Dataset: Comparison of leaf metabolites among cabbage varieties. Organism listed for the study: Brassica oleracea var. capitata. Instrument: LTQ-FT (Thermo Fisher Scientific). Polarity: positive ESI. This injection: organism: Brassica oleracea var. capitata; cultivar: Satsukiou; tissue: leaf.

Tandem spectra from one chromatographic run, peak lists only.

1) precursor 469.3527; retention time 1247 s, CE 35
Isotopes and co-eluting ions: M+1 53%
459.522=25
454.966=16
452.404=18
451.036=100
437.412=17
427.887=34
422.850=22
420.734=50
413.124=50
388.462=35
387.724=54
377.075=33
371.201=14
362.414=34
357.154=19
343.196=24
283.300=14
175.023=13

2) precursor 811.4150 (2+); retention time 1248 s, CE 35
1222.641=5
1221.585=6
1165.618=11
1164.522=14
1066.507=4
1065.505=7
994.314=3
801.715=6
793.192=6
788.156=19
737.535=14
736.630=100
727.744=3
722.610=11
680.985=8
680.077=43
666.655=6
665.813=5

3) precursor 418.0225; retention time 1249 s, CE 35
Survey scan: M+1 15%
343.057=1
339.045=100
288.907=13
210.100=1

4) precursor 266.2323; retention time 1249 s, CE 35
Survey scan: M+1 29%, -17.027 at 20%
257.138=4
250.978=28
250.130=7
249.132=7
248.229=6
244.836=2
239.068=2
237.974=100
230.140=2
222.980=4
221.131=2
217.983=2
203.117=2
202.000=54
174.062=9
167.100=5
166.155=12
122.005=2

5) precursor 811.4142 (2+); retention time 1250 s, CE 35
1222.604=9
1221.682=8
1165.527=16
1164.527=22
1065.537=7
801.803=11
794.125=7
793.062=9
788.981=6
788.144=20
737.012=100
736.317=71
727.946=6
723.052=12
722.337=9
680.975=15
680.105=57
666.099=19

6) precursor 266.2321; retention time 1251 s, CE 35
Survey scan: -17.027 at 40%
252.096=2
251.064=16
250.207=7
249.074=11
248.017=6
239.082=4
238.066=100
224.939=1
207.138=2
202.961=3
202.013=50
194.808=4
175.034=2
173.951=8
167.939=1
167.095=3
166.080=7
137.990=4

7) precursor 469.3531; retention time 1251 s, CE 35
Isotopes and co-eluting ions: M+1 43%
460.725=71
454.091=25
451.036=100
448.209=28
446.442=23
432.894=26
427.855=14
426.291=10
425.227=25
422.902=33
413.033=18
408.109=19
395.040=14
387.816=15
361.272=11
358.859=10
327.065=15
307.301=11

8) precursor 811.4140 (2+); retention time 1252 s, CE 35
1222.640=6
1221.632=9
1165.584=15
1164.581=23
1066.478=5
1065.521=10
801.725=8
794.015=7
793.096=11
788.190=25
737.046=100
736.284=80
727.695=6
723.061=14
722.360=9
680.987=12
680.123=64
666.086=19

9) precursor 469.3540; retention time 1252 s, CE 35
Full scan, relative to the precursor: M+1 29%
437.109=84
433.117=29
414.447=53
413.146=38
411.273=30
409.705=49
404.792=53
403.166=56
353.398=49
348.285=25
314.278=31
312.306=50
307.224=37
304.159=100
303.042=31
299.744=33
261.081=36
231.177=26

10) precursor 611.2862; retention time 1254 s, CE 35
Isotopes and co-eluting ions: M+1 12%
593.245=5
579.283=10
578.272=31
450.198=18
449.189=100
448.207=43
437.259=14
436.256=6
399.253=17
398.257=94
397.241=40
369.255=10
368.194=7
366.269=13
365.279=7
236.121=5
196.209=6
195.124=14

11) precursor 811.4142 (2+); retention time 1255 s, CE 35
1222.511=4
1221.554=5
1165.592=9
1164.604=15
1066.563=4
1065.507=6
801.751=6
793.579=6
792.972=4
788.107=18
737.511=13
736.615=100
727.738=4
722.664=11
680.487=27
679.818=25
666.503=9
665.835=5

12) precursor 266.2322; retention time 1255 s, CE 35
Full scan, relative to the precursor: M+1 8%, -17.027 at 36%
251.016=24
250.037=2
249.175=6
248.252=6
239.232=1
238.079=100
236.278=1
231.250=2
202.013=51
174.100=11
167.018=8
166.123=10

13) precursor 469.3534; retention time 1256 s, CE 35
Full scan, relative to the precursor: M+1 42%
459.664=22
452.194=24
451.097=72
441.184=15
434.187=15
424.467=27
423.058=49
416.798=18
411.712=22
408.810=21
394.303=16
388.137=38
381.253=17
370.677=19
339.936=14
322.180=55
307.245=18
303.942=100

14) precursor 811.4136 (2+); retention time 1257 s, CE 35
1222.707=4
1221.710=6
1165.536=11
1164.573=15
1066.552=4
1065.516=6
801.773=4
794.137=5
793.171=6
788.552=11
787.882=9
737.509=12
736.612=100
727.568=4
722.687=11
681.079=6
680.128=48
666.065=9

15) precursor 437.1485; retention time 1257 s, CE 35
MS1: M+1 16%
308.060=100
179.176=1

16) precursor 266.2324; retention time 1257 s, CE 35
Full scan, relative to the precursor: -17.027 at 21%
251.028=19
250.069=5
249.105=13
248.088=9
239.120=4
237.977=100
230.059=2
224.942=1
224.032=3
223.179=3
220.185=2
203.088=2
202.053=38
194.959=5
175.177=3
173.994=9
167.054=4
166.213=8

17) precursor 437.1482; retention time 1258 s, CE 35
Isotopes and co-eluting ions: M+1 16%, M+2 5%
308.121=100
179.180=2
130.249=1

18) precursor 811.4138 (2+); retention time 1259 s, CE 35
1222.549=5
1221.591=6
1165.568=12
1164.528=17
1066.511=5
1065.438=6
802.053=5
793.911=4
793.168=8
789.072=5
788.182=19
737.473=20
736.615=100
727.767=5
722.663=13
681.016=11
680.075=50
666.096=12

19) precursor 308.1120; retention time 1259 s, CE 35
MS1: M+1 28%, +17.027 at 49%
290.095=4
280.037=8
265.972=3
262.096=100
245.064=1
244.096=22
233.111=1
226.109=1
214.128=1
209.149=1
202.032=2
179.035=11
162.143=3

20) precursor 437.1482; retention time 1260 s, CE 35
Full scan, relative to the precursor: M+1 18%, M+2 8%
308.063=100
179.074=2
130.138=1

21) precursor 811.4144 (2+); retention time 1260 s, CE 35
1222.608=5
1221.554=5
1166.609=5
1165.546=14
1164.562=13
1066.514=6
1065.545=7
801.760=6
793.614=11
789.082=5
788.249=21
736.974=100
736.328=40
722.719=13
680.464=43
679.802=24
666.585=10
665.814=7

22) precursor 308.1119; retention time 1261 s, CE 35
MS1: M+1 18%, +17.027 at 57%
290.021=4
280.019=8
265.954=3
262.105=100
245.117=1
244.070=23
233.152=2
214.156=2
202.046=2
179.050=12
162.077=3
130.135=8

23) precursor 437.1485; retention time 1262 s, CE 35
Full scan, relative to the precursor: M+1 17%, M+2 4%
308.075=100
179.119=2
130.088=1

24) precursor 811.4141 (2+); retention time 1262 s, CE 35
1221.617=7
1165.640=10
1164.563=17
1066.577=4
1065.498=8
994.438=4
802.071=4
794.081=5
793.160=6
788.878=6
788.025=17
737.451=17
736.589=100
728.064=4
722.636=12
680.992=9
680.097=48
666.058=13

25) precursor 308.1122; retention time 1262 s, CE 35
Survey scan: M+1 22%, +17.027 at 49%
290.024=5
280.049=8
265.901=4
262.089=100
245.083=1
244.074=20
233.138=2
214.095=2
201.977=2
179.096=10
162.095=3
118.124=1

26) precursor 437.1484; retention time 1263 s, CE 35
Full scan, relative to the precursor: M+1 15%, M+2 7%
308.103=100
179.120=2

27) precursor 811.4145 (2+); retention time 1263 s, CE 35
1221.626=6
1165.582=10
1164.506=17
1066.540=5
1065.541=6
994.399=4
801.629=5
793.518=7
788.990=4
788.175=19
737.490=17
736.598=100
727.660=4
722.631=13
680.507=24
679.767=25
666.645=6
665.939=6

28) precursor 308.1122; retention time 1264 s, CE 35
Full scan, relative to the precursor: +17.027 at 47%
290.118=5
280.110=13
266.995=1
265.944=5
262.057=100
245.134=2
244.106=29
233.180=2
214.101=2
209.216=1
202.022=4
179.123=10
162.039=3
130.151=10
118.140=1

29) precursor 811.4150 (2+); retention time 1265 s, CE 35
1222.631=5
1221.492=5
1165.528=10
1164.496=16
1066.503=5
1065.588=7
801.803=6
793.509=6
788.921=7
788.144=14
737.478=20
736.626=100
723.145=6
722.434=6
680.956=8
680.111=46
666.449=8
665.742=6

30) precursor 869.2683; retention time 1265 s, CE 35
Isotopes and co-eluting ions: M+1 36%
851.711=4
850.382=3
828.114=3
794.051=2
735.675=4
707.009=28
633.496=4
545.001=3
544.208=2
530.873=4
527.387=6
500.980=51
491.346=4
369.172=100
351.187=16
341.050=3
339.055=61
321.239=6
